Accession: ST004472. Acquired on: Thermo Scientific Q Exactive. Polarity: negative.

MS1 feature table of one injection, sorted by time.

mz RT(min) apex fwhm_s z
220.950 12.43 2.8e5 4 -
92.006 12.43 2.4e5 6 -
244.977 12.43 1.6e5 4 -
247.949 12.43 1.1e5 4 -
74.003 12.43 1.1e5 4 -
184.997 12.44 4.9e5 4 -
227.086 12.44 2.7e5 50 -
98.007 12.45 2.6e5 20 -
156.030 12.46 1.2e5 8 -
91.031 12.46 3.6e5 5 -
92.006 12.46 1.4e5 3 -
112.040 12.47 1.6e5 9 -
248.195 12.47 1.3e5 10 -
92.928 12.47 1.3e5 24 -
200.020 12.48 5.1e5 7 -
184.998 12.50 2.2e5 4 -
220.950 12.50 1.5e5 3 -
185.157 12.50 2.7e5 3 -
116.972 12.50 2.6e5 60 -
87.045 12.51 2.8e5 85 -
376.066 12.52 1.7e5 10 1
94.925 12.52 1.1e5 18 -
209.949 12.55 1.4e5 20 1
253.086 12.56 1.8e5 9 -
121.944 12.59 1.1e5 18 -
362.103 12.60 1.6e5 8 1
139.023 12.61 1.6e5 14 -
102.056 12.65 4.9e5 26 1
224.023 12.65 4.1e5 9 -
127.076 12.66 5.0e5 35 1
136.051 12.68 3.0e5 15 -
261.067 12.68 1.6e5 18 -
254.015 12.70 1.3e5 36 -
259.130 12.71 3.8e5 16 -
152.986 12.73 1.9e5 8 -
330.021 12.74 3.1e5 10 -
327.046 12.74 1.7e5 11 1
304.061 12.75 3.3e5 14 -
303.002 12.75 1.6e5 9 -
513.075 12.75 1.3e5 7 1
491.093 12.76 1.6e5 6 1
145.071 12.78 1.4e5 2 -
101.061 12.78 3.3e5 1 -
94.980 12.80 9.6e5 80 -
320.073 12.81 1.3e5 9 -
253.086 12.81 3.0e5 8 -
265.083 12.83 4.6e5 10 -
229.992 12.83 4.1e5 12 1
332.992 12.83 1.3e5 7 -
166.996 12.86 2.3e5 9 -
269.003 12.88 5.7e5 8 1
251.974 12.88 1.2e5 10 -
225.013 12.88 1.1e5 8 -
290.088 12.89 1.7e5 8 -
134.894 12.91 8.9e5 58 -
159.030 12.91 7.8e5 11 1
223.050 12.91 6.6e5 1 -
164.836 12.91 6.5e5 1 -
92.928 12.91 4.1e5 2 -
201.802 12.91 3.7e5 1 -
166.014 12.91 3.0e5 9 -
208.934 12.91 2.8e5 4 -
94.925 12.91 2.7e5 2 -
96.970 12.91 2.5e5 2 -
136.891 12.91 2.5e5 59 -
173.004 12.91 2.2e5 2 -
144.959 12.91 1.7e5 4 -
193.815 12.91 1.6e5 2 -
220.049 12.91 1.5e5 2 -
158.846 12.91 1.5e5 2 -
209.949 12.91 1.4e5 2 -
226.996 12.91 1.3e5 2 -
121.944 12.91 1.2e5 4 -
224.955 12.91 1.1e5 8 -
119.947 12.92 3.6e5 4 -
187.861 12.92 3.5e5 2 -
189.858 12.92 2.4e5 2 -
250.981 12.92 1.9e5 15 -
257.819 12.92 1.9e5 2 -
255.822 12.92 1.9e5 3 -
210.931 12.92 1.3e5 3 -
376.066 12.93 2.8e5 7 1
235.953 12.95 5.4e5 33 -
309.040 12.97 3.8e5 9 1
99.006 12.97 2.4e5 66 -
124.010 12.97 1.3e5 8 -
243.092 12.97 1.2e5 8 -
156.023 12.97 1.1e5 8 -
195.811 12.98 8.5e5 1 -
199.805 12.98 5.3e5 2 -
362.103 12.98 1.8e5 8 1
162.839 12.99 6.4e5 1 -
160.842 12.99 6.2e5 2 -
92.928 12.99 1.8e5 2 -
159.066 12.99 1.1e5 30 -
187.861 12.99 1.1e5 2 -
94.925 12.99 1.1e5 2 -
131.046 13.01 2.3e5 8 -
212.067 13.01 2.0e5 11 -
172.958 13.01 1.2e5 60 -
